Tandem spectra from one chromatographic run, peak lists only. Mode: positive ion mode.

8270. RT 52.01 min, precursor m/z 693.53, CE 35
{"mz_array": [676.95, 675.63, 674.76, 649.52, 647.56, 619.37, 613.61, 605.53, 603.58, 595.46, 587.84, 577.43, 562.67, 561.53, 559.66, 547.61, 545.63, 519.56, 505.49, 491.49, 483.75, 481.21, 473.46, 465.38, 464.46, 463.53, 461.48, 449.07, 447.39, 437.47, 435.41, 419.24, 363.43, 352.20, 325.21, 308.57],
 "intensity_array": [18, 100, 93, 11, 42, 18, 12, 12, 20, 60, 10, 11, 14, 10, 12, 14, 11, 12, 12, 11, 13, 16, 10, 10, 15, 10, 12, 11, 12, 23, 20, 11, 65, 10, 10, 10]}

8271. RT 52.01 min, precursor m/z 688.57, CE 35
{"mz_array": [671.61, 670.72, 669.68, 653.66, 652.78, 645.29, 642.97, 641.98, 630.89, 629.81, 629.04, 625.55, 614.28, 600.04, 598.64, 590.55, 588.66, 575.59, 573.65, 562.68, 549.66, 542.69, 536.47, 516.75, 515.46, 507.50, 497.47, 485.27, 478.22, 477.21, 475.35, 427.40, 418.85, 407.03, 393.05, 359.51],
 "intensity_array": [46, 100, 45, 32, 20, 9, 21, 34, 13, 13, 24, 18, 16, 12, 9, 89, 12, 10, 31, 10, 8, 11, 12, 15, 16, 8, 9, 8, 12, 10, 9, 8, 10, 8, 13, 16]}

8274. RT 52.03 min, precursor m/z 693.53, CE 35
{"mz_array": [678.71, 675.43, 674.23, 663.47, 657.27, 650.80, 647.14, 635.29, 633.50, 631.62, 619.30, 605.36, 595.62, 590.95, 578.36, 577.39, 573.44, 547.44, 537.33, 531.63, 519.47, 517.79, 511.40, 505.31, 503.32, 487.56, 465.57, 464.60, 461.60, 451.57, 449.41, 436.62, 401.44, 363.44, 362.65, 223.19],
 "intensity_array": [8, 100, 29, 8, 14, 7, 8, 14, 23, 11, 8, 20, 34, 8, 9, 22, 13, 7, 9, 13, 12, 9, 7, 14, 8, 9, 22, 12, 8, 8, 8, 9, 8, 32, 9, 9]}

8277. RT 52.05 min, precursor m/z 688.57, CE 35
{"mz_array": [676.26, 671.54, 670.76, 669.78, 660.49, 653.43, 645.20, 643.34, 642.57, 641.75, 635.84, 631.84, 630.58, 629.61, 627.45, 600.76, 599.63, 598.73, 590.54, 587.97, 584.81, 573.58, 572.90, 557.18, 544.52, 543.48, 515.32, 502.94, 488.71, 478.40, 410.38, 394.75, 365.16, 359.33, 327.17, 287.68],
 "intensity_array": [7, 20, 76, 38, 11, 58, 15, 7, 14, 28, 7, 7, 19, 23, 14, 13, 16, 7, 100, 13, 12, 30, 12, 8, 15, 7, 8, 10, 7, 9, 10, 7, 12, 11, 8, 7]}

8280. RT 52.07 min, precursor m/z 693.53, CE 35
{"mz_array": [676.70, 675.57, 674.71, 673.99, 657.30, 649.63, 647.49, 633.49, 632.87, 619.44, 613.66, 595.91, 595.29, 591.38, 589.21, 577.44, 573.66, 563.67, 519.29, 505.43, 491.17, 489.46, 487.58, 465.20, 464.51, 463.36, 461.49, 447.70, 440.49, 437.41, 433.40, 431.20, 391.81, 381.65, 364.15, 363.27],
 "intensity_array": [17, 100, 42, 15, 14, 14, 36, 18, 10, 18, 19, 20, 45, 24, 10, 34, 18, 14, 17, 19, 10, 15, 10, 17, 11, 12, 26, 13, 11, 14, 13, 13, 11, 11, 15, 66]}

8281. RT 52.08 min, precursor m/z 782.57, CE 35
{"mz_array": [765.28, 764.26, 763.36, 748.32, 746.69, 738.61, 736.69, 735.65, 732.66, 723.54, 722.43, 721.58, 694.63, 693.93, 670.23, 635.24, 626.44, 619.93, 611.31, 599.65, 598.64, 597.49, 585.53, 553.56, 536.51, 530.44, 526.96, 520.42, 511.44, 502.37, 499.06, 497.53, 467.44, 446.30, 445.27, 415.41],
 "intensity_array": [21, 15, 6, 5, 6, 6, 6, 3, 4, 57, 100, 17, 4, 3, 5, 3, 5, 3, 3, 15, 11, 6, 7, 4, 3, 5, 4, 15, 4, 23, 4, 3, 4, 4, 3, 4]}

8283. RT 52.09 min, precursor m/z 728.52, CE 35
{"mz_array": [711.37, 710.62, 709.63, 709.01, 691.55, 683.72, 670.86, 669.71, 667.27, 665.61, 653.94, 641.54, 640.42, 639.31, 630.55, 629.59, 628.73, 627.60, 616.64, 615.57, 612.66, 599.62, 597.85, 587.38, 568.72, 555.51, 543.61, 529.71, 527.43, 499.09, 471.40, 456.61, 336.40, 321.12, 319.55, 265.96],
 "intensity_array": [50, 72, 100, 8, 9, 6, 13, 17, 10, 6, 8, 8, 8, 10, 17, 24, 8, 10, 9, 14, 7, 63, 7, 8, 10, 7, 11, 7, 16, 10, 7, 7, 10, 8, 10, 6]}

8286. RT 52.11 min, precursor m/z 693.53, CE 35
{"mz_array": [676.51, 675.54, 674.73, 649.70, 646.75, 635.59, 633.41, 632.56, 621.58, 619.41, 616.49, 595.44, 593.49, 589.28, 587.35, 581.71, 577.45, 573.59, 561.22, 547.40, 537.35, 535.62, 519.45, 509.82, 506.62, 497.89, 465.40, 461.50, 451.65, 440.73, 437.35, 421.37, 409.27, 377.33, 363.37, 321.37],
 "intensity_array": [15, 100, 31, 24, 20, 15, 23, 19, 12, 15, 16, 58, 14, 12, 12, 16, 16, 15, 14, 13, 18, 12, 18, 14, 11, 13, 24, 14, 11, 13, 12, 14, 11, 12, 66, 16]}

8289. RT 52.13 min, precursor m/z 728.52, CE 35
{"mz_array": [711.58, 710.69, 709.65, 709.05, 693.05, 682.41, 669.61, 667.63, 665.08, 653.97, 642.89, 630.56, 629.62, 628.13, 625.71, 615.42, 612.48, 599.53, 598.52, 597.34, 595.40, 593.81, 584.31, 570.56, 569.58, 557.43, 555.43, 540.47, 528.71, 527.73, 512.57, 498.35, 480.04, 475.02, 471.15, 381.48],
 "intensity_array": [44, 100, 91, 12, 17, 6, 14, 8, 13, 8, 8, 14, 24, 6, 7, 10, 7, 90, 9, 13, 8, 6, 9, 7, 7, 8, 9, 6, 7, 13, 10, 10, 7, 6, 8, 6]}

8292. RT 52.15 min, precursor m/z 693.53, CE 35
{"mz_array": [676.45, 675.53, 674.38, 657.46, 647.31, 635.40, 633.39, 619.59, 605.44, 603.55, 595.61, 591.34, 581.70, 579.53, 577.74, 563.46, 561.20, 548.55, 525.60, 509.16, 503.55, 478.56, 475.35, 465.31, 450.57, 439.26, 437.40, 403.55, 399.31, 397.17, 365.86, 363.30, 349.12, 307.46, 283.21, 253.30],
 "intensity_array": [27, 100, 48, 35, 30, 15, 52, 11, 11, 14, 75, 13, 10, 15, 16, 13, 9, 9, 8, 9, 9, 11, 13, 35, 14, 11, 26, 12, 10, 9, 10, 67, 11, 12, 14, 9]}

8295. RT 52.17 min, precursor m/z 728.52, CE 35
{"mz_array": [711.27, 710.64, 709.60, 691.58, 682.43, 681.67, 669.87, 667.66, 639.53, 638.45, 630.62, 629.67, 627.73, 625.61, 616.76, 615.17, 613.51, 612.57, 611.58, 609.51, 599.54, 598.58, 585.51, 573.27, 542.83, 541.86, 529.58, 528.42, 525.94, 521.46, 495.31, 485.54, 471.76, 470.82, 457.39, 456.24],
 "intensity_array": [96, 85, 100, 10, 6, 7, 12, 10, 7, 5, 18, 17, 7, 7, 8, 18, 8, 9, 16, 7, 70, 11, 9, 10, 7, 7, 9, 7, 6, 5, 6, 7, 9, 5, 7, 5]}

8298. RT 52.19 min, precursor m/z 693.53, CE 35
{"mz_array": [676.58, 675.47, 674.45, 665.83, 647.50, 646.76, 635.60, 633.36, 619.49, 605.38, 603.14, 595.54, 581.63, 577.44, 563.40, 546.55, 537.37, 533.44, 530.45, 519.55, 507.51, 505.41, 503.35, 497.37, 479.44, 465.43, 464.43, 463.44, 461.47, 447.39, 437.35, 421.26, 379.36, 363.17, 281.28, 209.09],
 "intensity_array": [19, 100, 42, 11, 16, 13, 24, 27, 16, 13, 15, 37, 14, 16, 12, 18, 13, 13, 11, 22, 13, 17, 25, 14, 17, 35, 20, 16, 17, 14, 15, 13, 12, 64, 11, 10]}

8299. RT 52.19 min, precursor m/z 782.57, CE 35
{"mz_array": [765.68, 764.75, 763.66, 754.14, 750.53, 738.98, 735.76, 723.53, 722.44, 694.40, 683.60, 681.66, 675.47, 670.53, 652.39, 651.46, 637.05, 607.19, 599.49, 598.53, 577.33, 543.44, 538.33, 536.65, 532.40, 529.26, 525.60, 520.25, 519.60, 510.25, 502.41, 476.24, 453.34, 421.45, 295.46, 255.59],
 "intensity_array": [10, 18, 6, 5, 6, 5, 4, 51, 100, 5, 4, 4, 5, 11, 4, 4, 6, 10, 18, 8, 6, 4, 5, 4, 4, 9, 6, 21, 5, 6, 30, 5, 5, 6, 6, 4]}

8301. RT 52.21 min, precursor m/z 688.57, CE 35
{"mz_array": [671.90, 671.24, 670.38, 669.68, 653.67, 653.05, 651.30, 643.65, 642.62, 641.76, 630.44, 629.45, 628.67, 624.72, 600.78, 599.66, 590.43, 586.74, 573.42, 572.54, 557.69, 554.01, 519.37, 515.75, 475.49, 457.30, 431.06, 394.38, 392.95, 375.56, 359.33, 343.48, 339.08, 336.34, 268.10, 265.35],
 "intensity_array": [26, 51, 100, 32, 33, 34, 11, 25, 9, 30, 19, 60, 39, 21, 17, 15, 90, 11, 11, 9, 11, 15, 10, 10, 9, 12, 11, 17, 9, 14, 10, 9, 11, 8, 7, 9]}

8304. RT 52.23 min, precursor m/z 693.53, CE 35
{"mz_array": [675.61, 674.82, 657.24, 649.48, 647.54, 637.33, 635.66, 633.62, 632.27, 630.97, 619.07, 605.45, 595.65, 581.35, 577.01, 563.33, 546.52, 537.14, 521.17, 519.47, 477.17, 465.55, 463.60, 447.57, 437.43, 436.47, 429.42, 413.36, 391.27, 383.24, 369.24, 363.29, 357.13, 345.30, 277.26, 249.21],
 "intensity_array": [100, 44, 13, 8, 10, 7, 15, 21, 15, 7, 12, 10, 22, 8, 9, 16, 7, 7, 17, 12, 9, 20, 18, 7, 12, 10, 8, 8, 14, 8, 8, 51, 7, 7, 9, 11]}

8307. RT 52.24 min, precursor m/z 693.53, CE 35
{"mz_array": [677.65, 676.69, 675.54, 657.96, 652.36, 649.48, 648.76, 647.61, 635.55, 634.39, 633.23, 619.89, 605.54, 596.60, 595.69, 595.00, 581.66, 578.64, 574.60, 573.50, 561.88, 547.63, 535.59, 503.54, 495.29, 473.34, 466.55, 465.49, 439.34, 437.32, 364.29, 363.41, 339.67, 335.29, 327.23, 305.46],
 "intensity_array": [22, 56, 100, 8, 8, 10, 31, 14, 13, 18, 19, 19, 10, 11, 25, 8, 13, 21, 11, 12, 9, 13, 15, 10, 10, 9, 9, 33, 9, 13, 20, 48, 8, 8, 15, 9]}

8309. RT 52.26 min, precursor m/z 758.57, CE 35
{"mz_array": [742.88, 742.02, 741.29, 740.45, 739.53, 738.65, 725.18, 723.73, 722.96, 721.22, 712.83, 711.55, 710.51, 698.57, 697.69, 671.56, 670.63, 669.56, 657.83, 657.04, 655.45, 647.66, 646.55, 645.62, 629.67, 613.46, 601.07, 571.49, 565.45, 501.68, 496.29, 476.83, 459.34, 431.53, 429.04, 282.20],
 "intensity_array": [11, 9, 27, 34, 64, 26, 11, 28, 34, 24, 10, 12, 8, 10, 22, 9, 8, 15, 11, 9, 12, 33, 35, 100, 10, 10, 12, 14, 15, 9, 14, 13, 11, 8, 9, 8]}

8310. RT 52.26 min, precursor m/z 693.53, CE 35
{"mz_array": [677.52, 676.42, 675.56, 674.62, 656.43, 649.35, 647.72, 646.74, 635.63, 633.46, 607.59, 605.54, 599.43, 595.60, 581.57, 577.56, 575.87, 573.53, 563.52, 559.58, 533.39, 503.40, 465.52, 463.49, 461.46, 447.18, 437.40, 436.43, 421.39, 415.21, 365.28, 363.31, 327.24, 321.28, 255.13, 223.16],
 "intensity_array": [15, 10, 100, 37, 10, 9, 12, 15, 21, 17, 13, 10, 10, 17, 12, 13, 11, 15, 14, 9, 9, 9, 23, 11, 10, 17, 18, 10, 9, 16, 12, 37, 9, 9, 10, 9]}

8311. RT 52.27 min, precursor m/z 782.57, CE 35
{"mz_array": [765.85, 764.73, 763.96, 762.76, 750.92, 737.70, 736.39, 723.44, 722.37, 720.17, 692.29, 669.80, 666.54, 653.81, 652.65, 641.53, 613.82, 610.32, 599.55, 598.56, 597.18, 585.76, 584.95, 577.41, 563.59, 554.68, 553.73, 520.36, 519.63, 502.59, 483.35, 439.42, 420.44, 414.30, 357.07, 314.07],
 "intensity_array": [16, 8, 15, 4, 6, 5, 5, 81, 100, 4, 5, 9, 7, 8, 7, 8, 6, 3, 16, 16, 9, 6, 8, 4, 4, 5, 4, 15, 6, 17, 4, 4, 8, 5, 5, 4]}

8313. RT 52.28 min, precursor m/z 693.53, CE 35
{"mz_array": [693.64, 677.55, 676.66, 675.67, 649.66, 647.81, 623.50, 607.49, 596.53, 595.48, 591.86, 582.61, 574.61, 573.56, 562.59, 547.41, 537.85, 522.73, 519.56, 505.90, 465.64, 461.33, 448.53, 439.57, 437.41, 436.50, 365.35, 364.35, 363.36, 353.49, 327.28, 311.31, 303.33, 285.18, 282.81, 235.43],
 "intensity_array": [9, 18, 58, 100, 12, 14, 9, 11, 21, 22, 10, 11, 9, 16, 14, 8, 8, 11, 17, 12, 34, 22, 10, 9, 19, 9, 12, 18, 78, 10, 34, 8, 9, 8, 8, 12]}

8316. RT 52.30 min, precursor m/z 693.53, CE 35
{"mz_array": [675.50, 674.28, 665.67, 658.77, 648.34, 647.46, 633.59, 631.33, 619.27, 605.50, 603.00, 595.46, 580.81, 576.63, 563.21, 533.49, 519.46, 517.43, 505.43, 495.45, 471.62, 465.61, 464.85, 461.74, 445.65, 437.57, 436.40, 425.48, 415.47, 414.49, 409.40, 399.01, 391.38, 363.28, 323.23, 291.42],
 "intensity_array": [100, 29, 8, 10, 10, 23, 41, 16, 12, 18, 9, 22, 8, 9, 8, 14, 17, 15, 16, 10, 8, 28, 17, 13, 8, 10, 15, 9, 8, 9, 9, 8, 8, 55, 9, 9]}

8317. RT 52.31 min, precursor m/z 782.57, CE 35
{"mz_array": [765.39, 764.52, 763.72, 755.86, 748.67, 737.68, 735.77, 723.40, 722.44, 721.37, 708.53, 696.60, 694.60, 670.77, 670.11, 666.51, 649.68, 647.65, 607.13, 599.82, 598.59, 597.65, 586.06, 554.38, 552.40, 520.41, 517.30, 508.72, 502.38, 495.51, 491.17, 477.94, 469.57, 451.21, 398.33, 333.49],
 "intensity_array": [16, 30, 12, 4, 5, 7, 4, 55, 100, 6, 5, 7, 5, 7, 5, 5, 4, 13, 6, 5, 22, 5, 8, 4, 4, 16, 3, 4, 30, 4, 4, 4, 4, 6, 3, 4]}

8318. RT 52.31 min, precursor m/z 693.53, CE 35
{"mz_array": [677.64, 676.64, 675.59, 666.55, 658.80, 649.54, 647.50, 631.39, 608.76, 596.62, 595.60, 591.90, 582.83, 578.49, 573.34, 571.67, 548.43, 547.75, 524.63, 519.43, 505.66, 504.47, 492.40, 479.58, 465.40, 461.42, 448.16, 440.50, 435.35, 417.35, 392.39, 364.30, 363.27, 342.54, 311.56, 306.03],
 "intensity_array": [33, 58, 70, 6, 13, 15, 13, 17, 5, 27, 7, 7, 9, 6, 6, 5, 6, 9, 6, 8, 8, 6, 7, 9, 20, 11, 9, 5, 6, 7, 6, 21, 100, 6, 6, 9]}

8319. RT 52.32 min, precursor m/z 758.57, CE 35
{"mz_array": [741.46, 740.50, 714.84, 712.71, 711.63, 701.63, 699.74, 697.56, 696.03, 685.57, 671.39, 670.49, 659.45, 657.46, 647.57, 646.62, 641.45, 629.49, 628.47, 613.53, 601.45, 599.28, 587.90, 587.10, 585.49, 531.56, 503.27, 502.20, 496.19, 479.63, 467.27, 353.22, 306.97, 305.15, 279.33, 267.32],
 "intensity_array": [25, 45, 9, 8, 8, 24, 14, 8, 8, 12, 11, 21, 8, 9, 100, 67, 17, 9, 18, 15, 8, 10, 9, 10, 8, 10, 16, 27, 33, 12, 8, 8, 8, 11, 9, 7]}

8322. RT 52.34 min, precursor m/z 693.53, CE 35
{"mz_array": [677.67, 675.58, 674.67, 656.84, 649.62, 647.57, 635.48, 633.29, 619.77, 619.09, 595.69, 589.50, 578.72, 577.48, 573.61, 563.45, 561.60, 549.63, 547.06, 545.72, 537.48, 535.73, 533.55, 529.60, 523.17, 519.36, 503.29, 477.33, 465.32, 464.66, 445.22, 435.40, 419.23, 405.33, 363.43, 235.34],
 "intensity_array": [11, 100, 60, 14, 26, 13, 22, 22, 24, 23, 48, 15, 14, 38, 12, 14, 11, 18, 29, 21, 14, 21, 20, 11, 12, 13, 20, 20, 23, 15, 11, 14, 15, 11, 72, 11]}

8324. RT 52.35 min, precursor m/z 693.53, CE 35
{"mz_array": [677.47, 676.59, 675.55, 663.02, 647.48, 646.61, 640.85, 634.24, 633.57, 620.92, 619.55, 609.57, 608.60, 606.18, 599.45, 596.68, 595.85, 585.71, 581.48, 557.54, 536.31, 526.15, 521.50, 477.65, 466.55, 465.39, 439.56, 437.37, 409.37, 403.20, 364.44, 363.26, 358.42, 336.47, 327.25, 295.25],
 "intensity_array": [73, 100, 76, 10, 17, 11, 24, 17, 43, 14, 12, 12, 19, 33, 10, 23, 26, 12, 12, 12, 12, 17, 11, 14, 11, 55, 27, 18, 12, 10, 10, 82, 12, 20, 27, 12]}

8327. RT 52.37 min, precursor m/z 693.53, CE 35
{"mz_array": [691.59, 677.65, 676.76, 675.53, 674.65, 673.64, 658.50, 657.38, 649.61, 635.32, 632.71, 631.44, 617.54, 605.69, 603.02, 595.64, 593.17, 581.29, 578.44, 577.64, 576.44, 563.57, 549.40, 506.63, 503.21, 490.59, 477.50, 465.46, 463.30, 449.61, 435.21, 425.23, 419.24, 365.08, 327.16, 311.21],
 "intensity_array": [39, 16, 25, 96, 100, 34, 15, 36, 14, 17, 12, 18, 9, 16, 15, 14, 9, 9, 19, 71, 22, 11, 10, 11, 11, 9, 11, 20, 18, 18, 11, 9, 15, 9, 11, 15]}

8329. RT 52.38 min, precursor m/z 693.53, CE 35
{"mz_array": [677.45, 676.47, 675.56, 665.98, 663.54, 634.68, 633.58, 609.57, 608.64, 606.10, 595.66, 594.46, 593.39, 581.72, 580.49, 574.64, 565.58, 553.76, 550.11, 547.58, 526.07, 523.51, 519.36, 496.67, 476.33, 465.47, 437.35, 430.24, 415.35, 394.66, 391.27, 364.22, 363.42, 332.58, 327.32, 247.30],
 "intensity_array": [36, 52, 37, 10, 6, 9, 9, 13, 8, 11, 12, 8, 7, 23, 11, 8, 10, 7, 11, 7, 6, 10, 7, 7, 11, 25, 32, 7, 8, 7, 6, 29, 100, 8, 18, 7]}

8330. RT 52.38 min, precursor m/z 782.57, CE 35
{"mz_array": [765.75, 764.71, 763.84, 750.50, 746.40, 737.65, 734.92, 723.54, 722.56, 721.48, 694.69, 684.53, 680.53, 671.66, 670.84, 666.38, 628.63, 608.71, 599.49, 597.97, 586.63, 585.73, 579.17, 560.89, 548.60, 520.55, 512.48, 502.48, 497.46, 485.54, 444.50, 425.25, 423.19, 415.39, 371.04, 326.95],
 "intensity_array": [13, 47, 13, 5, 12, 7, 8, 100, 91, 15, 9, 10, 7, 7, 18, 18, 6, 5, 20, 25, 5, 10, 7, 9, 6, 30, 5, 21, 6, 8, 5, 8, 8, 7, 9, 5]}

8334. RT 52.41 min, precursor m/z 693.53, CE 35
{"mz_array": [675.63, 674.77, 657.51, 648.75, 647.48, 646.65, 634.25, 632.85, 628.61, 619.53, 605.42, 603.73, 595.67, 588.66, 578.87, 577.39, 557.90, 547.85, 546.57, 537.42, 525.61, 519.51, 505.57, 504.74, 491.41, 464.39, 461.46, 460.52, 447.29, 443.33, 437.44, 436.45, 433.39, 407.30, 365.50, 363.36],
 "intensity_array": [100, 71, 29, 13, 19, 16, 25, 12, 10, 19, 11, 15, 56, 15, 13, 27, 19, 13, 11, 15, 14, 11, 20, 18, 11, 18, 10, 11, 11, 15, 14, 28, 13, 16, 13, 72]}

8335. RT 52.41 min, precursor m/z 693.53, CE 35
{"mz_array": [677.59, 676.74, 675.89, 667.74, 659.22, 651.53, 648.47, 646.10, 638.96, 636.52, 634.43, 631.37, 605.27, 599.76, 596.42, 595.36, 589.61, 579.77, 577.61, 574.34, 546.46, 537.34, 506.76, 505.21, 492.70, 465.52, 440.58, 439.44, 431.26, 423.46, 395.48, 377.36, 364.25, 363.41, 327.29, 302.83],
 "intensity_array": [45, 50, 100, 10, 36, 12, 16, 15, 10, 23, 10, 19, 21, 11, 18, 17, 12, 8, 8, 10, 11, 13, 8, 13, 13, 11, 9, 9, 15, 8, 10, 11, 14, 54, 27, 7]}

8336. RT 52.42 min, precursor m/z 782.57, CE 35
{"mz_array": [765.68, 764.58, 763.48, 750.16, 749.48, 747.89, 746.99, 739.29, 723.30, 722.44, 721.82, 694.64, 670.64, 666.47, 652.43, 647.44, 638.65, 634.65, 625.60, 614.70, 607.85, 599.49, 598.39, 565.92, 565.31, 539.50, 537.12, 527.56, 520.53, 511.47, 504.60, 502.39, 500.57, 431.54, 377.57, 341.12],
 "intensity_array": [23, 23, 7, 5, 4, 4, 6, 5, 66, 100, 29, 12, 9, 16, 7, 6, 4, 5, 5, 7, 7, 13, 12, 6, 7, 6, 4, 5, 7, 5, 5, 18, 8, 5, 4, 5]}

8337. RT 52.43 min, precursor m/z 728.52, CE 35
{"mz_array": [711.40, 710.57, 709.60, 705.47, 692.88, 691.73, 669.72, 668.57, 667.28, 665.48, 654.36, 641.61, 640.59, 630.48, 629.44, 628.38, 625.59, 616.46, 615.58, 611.52, 599.60, 597.78, 587.57, 583.68, 582.52, 569.35, 556.94, 543.48, 529.57, 514.44, 469.50, 457.40, 397.52, 335.38, 321.39, 319.35],
 "intensity_array": [57, 56, 100, 15, 10, 7, 9, 7, 13, 13, 11, 7, 6, 16, 23, 12, 11, 8, 7, 7, 78, 11, 11, 12, 8, 8, 9, 6, 8, 7, 6, 9, 6, 9, 9, 7]}

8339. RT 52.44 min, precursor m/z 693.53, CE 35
{"mz_array": [691.66, 677.38, 676.71, 675.45, 674.48, 673.40, 663.57, 657.48, 655.68, 645.60, 635.30, 633.48, 632.41, 631.35, 606.58, 596.43, 595.55, 577.63, 576.68, 573.64, 561.47, 535.43, 533.62, 519.73, 501.40, 487.50, 463.46, 457.59, 447.54, 435.39, 433.35, 407.39, 377.24, 364.58, 363.44, 350.91],
 "intensity_array": [45, 47, 30, 91, 100, 36, 17, 30, 17, 19, 15, 39, 19, 16, 12, 13, 39, 80, 44, 12, 14, 16, 16, 14, 17, 13, 18, 11, 13, 13, 12, 13, 21, 12, 39, 19]}

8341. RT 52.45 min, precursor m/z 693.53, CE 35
{"mz_array": [693.65, 677.59, 676.70, 675.70, 648.47, 634.56, 633.70, 620.48, 619.09, 609.49, 605.83, 596.55, 595.63, 574.60, 562.98, 562.33, 552.20, 547.71, 546.59, 535.40, 520.54, 466.68, 465.35, 447.55, 440.48, 438.49, 437.63, 436.48, 429.51, 402.02, 371.33, 364.31, 363.34, 342.21, 327.34, 269.09],
 "intensity_array": [18, 29, 69, 100, 29, 18, 11, 8, 13, 9, 14, 12, 13, 10, 11, 15, 13, 12, 25, 12, 10, 11, 32, 12, 12, 8, 8, 9, 10, 10, 8, 22, 74, 13, 9, 14]}

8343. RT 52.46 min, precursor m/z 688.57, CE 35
{"mz_array": [671.59, 670.70, 669.71, 659.59, 653.49, 652.56, 651.45, 645.54, 644.82, 644.06, 642.79, 641.57, 630.73, 629.60, 628.51, 627.64, 625.15, 614.67, 590.62, 589.78, 587.48, 573.54, 572.10, 560.44, 558.26, 557.03, 545.72, 523.07, 485.71, 457.83, 456.49, 409.69, 376.35, 359.34, 266.48, 261.05],
 "intensity_array": [59, 100, 88, 8, 31, 12, 9, 10, 13, 20, 12, 9, 33, 31, 25, 16, 14, 13, 67, 11, 10, 14, 8, 11, 10, 17, 12, 13, 9, 8, 13, 12, 15, 12, 10, 13]}

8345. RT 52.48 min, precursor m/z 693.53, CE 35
{"mz_array": [691.63, 677.58, 676.61, 675.73, 675.03, 673.94, 672.86, 663.08, 658.33, 657.23, 646.94, 634.55, 633.54, 632.59, 631.15, 629.14, 605.47, 595.56, 591.47, 585.68, 578.67, 577.38, 576.48, 575.64, 561.60, 535.35, 505.66, 503.43, 477.56, 465.47, 463.53, 437.17, 436.02, 433.27, 363.57, 327.54],
 "intensity_array": [38, 37, 24, 61, 100, 86, 13, 18, 18, 40, 16, 15, 15, 23, 20, 18, 14, 20, 15, 17, 12, 39, 27, 21, 10, 11, 18, 11, 17, 20, 27, 10, 11, 12, 32, 11]}

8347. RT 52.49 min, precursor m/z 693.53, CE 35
{"mz_array": [679.46, 677.66, 676.68, 675.56, 666.41, 663.20, 649.15, 648.19, 634.74, 631.19, 596.53, 595.21, 592.27, 589.52, 579.77, 578.41, 564.38, 549.50, 548.36, 523.30, 517.48, 495.08, 478.48, 477.75, 465.45, 441.77, 437.34, 386.71, 375.65, 364.45, 363.23, 356.15, 341.23, 339.00, 327.29, 254.12],
 "intensity_array": [7, 21, 52, 100, 7, 7, 9, 14, 18, 8, 11, 16, 9, 8, 11, 8, 16, 8, 9, 9, 8, 9, 12, 7, 10, 11, 16, 8, 17, 19, 64, 9, 10, 8, 24, 7]}

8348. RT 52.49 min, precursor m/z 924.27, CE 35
{"mz_array": [907.06, 905.67, 889.75, 888.49, 878.41, 872.66, 865.58, 859.63, 839.72, 838.68, 797.74, 793.55, 780.69, 735.56, 733.48, 705.26, 667.66, 659.08, 651.22, 645.54, 631.66, 617.61, 615.47, 571.22, 518.96, 512.04, 504.25, 445.01, 429.08, 415.30, 370.88, 355.14, 341.15, 325.11, 281.18, 267.07],
 "intensity_array": [11, 12, 11, 99, 12, 11, 10, 7, 6, 8, 6, 9, 7, 9, 6, 7, 11, 9, 9, 7, 5, 7, 6, 7, 15, 6, 6, 24, 100, 6, 17, 44, 20, 19, 9, 5]}

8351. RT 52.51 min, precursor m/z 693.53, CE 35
{"mz_array": [691.57, 677.80, 676.62, 675.41, 674.50, 673.41, 663.56, 662.43, 658.70, 657.50, 655.64, 647.67, 637.58, 633.53, 632.82, 631.66, 619.38, 613.50, 595.59, 589.61, 577.83, 577.21, 571.48, 562.62, 545.60, 544.78, 503.46, 479.41, 473.56, 463.35, 435.37, 433.34, 403.43, 391.27, 363.35, 239.32],
 "intensity_array": [31, 34, 24, 100, 67, 33, 12, 9, 13, 34, 11, 10, 8, 23, 14, 9, 9, 9, 12, 13, 52, 19, 14, 12, 12, 15, 9, 11, 8, 10, 12, 8, 8, 11, 14, 11]}

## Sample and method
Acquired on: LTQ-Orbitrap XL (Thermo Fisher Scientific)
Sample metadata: blank injection
Project: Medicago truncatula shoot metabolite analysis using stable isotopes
